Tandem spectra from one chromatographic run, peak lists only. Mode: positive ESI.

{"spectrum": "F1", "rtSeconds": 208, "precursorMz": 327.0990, "peakList": [[135.0527, 18], [148.0621, 10], [194.0513, 23], [195.0580, 100], [196.0518, 13], [227.0308, 16], [261.0781, 34], [267.2695, 16], [285.2816, 69], [327.1001, 26]]}

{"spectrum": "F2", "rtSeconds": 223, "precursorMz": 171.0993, "peakList": [[114.0445, 20], [127.0402, 33], [128.0498, 100], [129.0515, 27], [130.9920, 79], [137.0642, 81], [141.0565, 22], [149.0022, 79], [151.0586, 38], [155.0642, 36]]}

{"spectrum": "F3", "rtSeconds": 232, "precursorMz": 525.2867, "peakList": [[245.1060, 5], [355.6559, 6], [485.8047, 4], [522.8099, 5], [523.3005, 3], [523.3531, 5], [525.2899, 100]]}

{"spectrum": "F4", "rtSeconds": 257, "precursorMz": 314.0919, "peakList": [[105.0334, 7], [149.0611, 9], [156.1409, 8], [172.1140, 9], [248.1560, 7], [267.0820, 12], [270.1032, 100], [271.1036, 14], [288.2646, 8], [314.0915, 36]]}

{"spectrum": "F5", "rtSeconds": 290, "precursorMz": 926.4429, "peakList": [[130.0577, 8], [189.0729, 22], [228.0838, 8], [250.9050, 8], [383.1928, 14], [594.8113, 9], [921.5538, 9], [922.0100, 100], [923.0139, 77], [924.0186, 18]]}

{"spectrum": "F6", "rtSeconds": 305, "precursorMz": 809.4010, "peakList": [[111.0443, 14], [129.0564, 15], [150.0526, 15], [189.0752, 100], [190.0815, 17], [231.0815, 15], [378.1480, 17], [400.1694, 34], [423.2932, 22], [620.8216, 16]]}

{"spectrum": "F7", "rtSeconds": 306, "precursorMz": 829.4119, "peakList": [[129.0547, 18], [171.0655, 16], [189.0766, 100], [190.0791, 12], [423.2985, 21], [441.1975, 41], [442.2018, 13], [554.3899, 15], [641.3441, 23], [641.8420, 12]]}

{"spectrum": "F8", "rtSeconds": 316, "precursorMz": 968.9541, "peakList": [[153.0549, 40], [154.0559, 9], [231.0860, 17], [232.0958, 13], [273.0965, 100], [274.0999, 21], [383.1948, 21], [738.3809, 8], [738.8713, 9], [861.4302, 15]]}

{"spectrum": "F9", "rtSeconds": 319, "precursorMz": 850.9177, "peakList": [[111.0434, 13], [153.0551, 35], [154.0607, 9], [171.0648, 16], [171.0876, 7], [231.0878, 100], [413.3096, 7], [441.1978, 58], [441.3175, 7], [442.2029, 10]]}

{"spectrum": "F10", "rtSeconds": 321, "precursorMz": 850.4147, "peakList": [[111.0429, 17], [153.0549, 37], [171.0656, 12], [231.0875, 100], [232.0928, 18], [328.2240, 9], [441.1953, 49], [441.3106, 13], [554.3950, 16], [641.3463, 9]]}

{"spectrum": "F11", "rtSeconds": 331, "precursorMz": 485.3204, "peakList": [[211.1545, 36], [239.1821, 33], [261.1096, 27], [412.2831, 58], [414.2783, 28], [430.2926, 61], [448.3073, 37], [466.3169, 59], [470.2779, 33], [485.3217, 100]]}

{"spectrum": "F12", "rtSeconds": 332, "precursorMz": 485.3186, "peakList": [[133.1039, 53], [223.1469, 45], [261.1062, 65], [262.1153, 42], [319.2384, 40], [412.2859, 100], [413.2692, 71], [430.2990, 98], [448.2994, 58], [466.3157, 68]]}

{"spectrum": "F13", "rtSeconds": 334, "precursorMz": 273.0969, "peakList": [[123.1161, 6], [142.9572, 7], [171.1108, 8], [205.1037, 7], [223.1339, 6], [227.0785, 7], [253.1411, 18], [257.1119, 9], [262.1422, 17], [271.1884, 100]]}

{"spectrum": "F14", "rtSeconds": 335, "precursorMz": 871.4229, "peakList": [[111.0422, 12], [153.0541, 56], [154.0631, 10], [171.0683, 9], [273.0964, 100], [274.1012, 15], [441.1961, 32], [441.3074, 16], [442.2022, 11], [641.3535, 9]]}

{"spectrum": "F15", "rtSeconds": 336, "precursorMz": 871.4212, "peakList": [[111.0442, 14], [153.0552, 57], [273.0983, 100], [274.1020, 12], [275.1025, 5], [423.2925, 6], [441.1970, 31], [441.3075, 8], [442.2008, 9], [554.3939, 8]]}

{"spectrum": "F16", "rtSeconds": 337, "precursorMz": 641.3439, "peakList": [[288.1059, 10], [333.1678, 100], [334.1710, 33], [335.1817, 17], [336.1833, 11], [412.2877, 8], [485.2922, 20], [485.7856, 9], [488.2827, 9], [504.2653, 9]]}

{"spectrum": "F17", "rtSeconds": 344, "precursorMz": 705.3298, "peakList": [[163.1127, 17], [261.0804, 32], [279.0912, 44], [297.1020, 35], [375.1001, 27], [393.1149, 21], [483.2054, 100], [484.2092, 40], [597.2258, 27], [653.2892, 41]]}

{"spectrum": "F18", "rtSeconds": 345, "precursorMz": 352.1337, "peakList": [[107.0476, 13], [147.0807, 43], [163.1124, 18], [253.0804, 10], [255.0534, 12], [279.0897, 15], [293.0944, 12], [297.1013, 28], [334.1261, 25], [352.1330, 100]]}

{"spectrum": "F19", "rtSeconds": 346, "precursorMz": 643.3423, "peakList": [[213.0605, 5], [275.1802, 5], [331.1591, 7], [333.1678, 100], [334.1696, 20], [334.2147, 5], [335.1798, 14], [336.1811, 5], [337.1038, 37], [640.3522, 5]]}

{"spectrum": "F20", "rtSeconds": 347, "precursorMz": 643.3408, "peakList": [[237.1177, 3], [259.1529, 4], [261.0813, 4], [292.0707, 3], [333.1669, 100], [334.1689, 20], [335.1833, 12], [337.1065, 23], [338.1190, 3], [518.3047, 3]]}

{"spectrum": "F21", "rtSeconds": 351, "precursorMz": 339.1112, "peakList": [[150.1313, 4], [159.1248, 4], [171.0314, 4], [290.6875, 4], [293.1785, 9], [293.2225, 4], [301.0799, 4], [337.1056, 100], [337.1999, 14], [339.1078, 4]]}

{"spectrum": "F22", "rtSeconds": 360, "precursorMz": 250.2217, "peakList": [[128.0605, 22], [133.0666, 29], [135.0804, 28], [136.0877, 42], [177.1283, 23], [211.1548, 22], [231.1668, 22], [232.2051, 24], [248.2025, 31], [250.2250, 100]]}

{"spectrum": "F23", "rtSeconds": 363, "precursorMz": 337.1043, "peakList": [[179.1058, 3], [181.1236, 3], [183.1393, 3], [220.1083, 5], [293.1746, 3], [295.0987, 3], [310.0876, 3], [335.1835, 47], [335.2960, 6], [337.1055, 100]]}

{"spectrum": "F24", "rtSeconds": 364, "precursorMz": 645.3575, "peakList": [[277.1053, 4], [295.1913, 6], [333.1679, 91], [334.1704, 25], [335.1824, 100], [336.1851, 22], [337.1042, 61], [338.1082, 8], [339.1074, 6], [643.2505, 3]]}

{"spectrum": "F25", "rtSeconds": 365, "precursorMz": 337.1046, "peakList": [[158.9969, 3], [183.0019, 3], [219.1032, 5], [293.1723, 3], [317.1776, 3], [334.1673, 3], [334.2115, 4], [335.1833, 65], [335.2909, 4], [337.1053, 100]]}

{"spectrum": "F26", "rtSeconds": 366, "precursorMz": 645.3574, "peakList": [[277.1123, 6], [333.1675, 100], [334.1690, 27], [335.1822, 39], [336.1915, 6], [337.1039, 78], [338.1064, 17], [371.1629, 5], [643.2516, 5], [643.3049, 5]]}

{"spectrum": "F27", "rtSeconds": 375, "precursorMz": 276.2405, "peakList": [[137.0958, 70], [163.1070, 59], [174.1320, 47], [201.0511, 100], [251.9615, 44], [256.1585, 67], [274.2207, 66]]}

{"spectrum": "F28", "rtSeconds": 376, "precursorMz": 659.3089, "peakList": [[285.0533, 13], [293.0701, 14], [311.1818, 9], [333.1669, 29], [349.1393, 100], [350.1443, 29], [351.1454, 21], [367.1417, 48], [385.1507, 21], [659.3094, 75]]}

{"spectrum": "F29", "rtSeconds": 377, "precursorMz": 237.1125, "peakList": [[107.0844, 28], [122.0967, 36], [124.0755, 49], [126.0891, 35], [135.0793, 31], [209.1153, 100], [217.1237, 29], [220.2051, 50], [235.2069, 92], [237.1087, 58]]}

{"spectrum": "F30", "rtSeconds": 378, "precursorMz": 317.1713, "peakList": [[105.0343, 30], [149.0603, 100], [150.0616, 15], [163.1469, 4], [266.1308, 4], [279.2279, 4], [315.1634, 4], [315.1917, 5], [315.2285, 6], [317.1739, 25]]}

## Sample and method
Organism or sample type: Tunicata
Mass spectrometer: Bruker Maxis qTOF
Preparation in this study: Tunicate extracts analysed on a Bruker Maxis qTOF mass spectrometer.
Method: Bruker Maxis qTOF
Material: tunicate extract
Setting: South Africa marine collection
Title: South African Tunicate Collection
Repository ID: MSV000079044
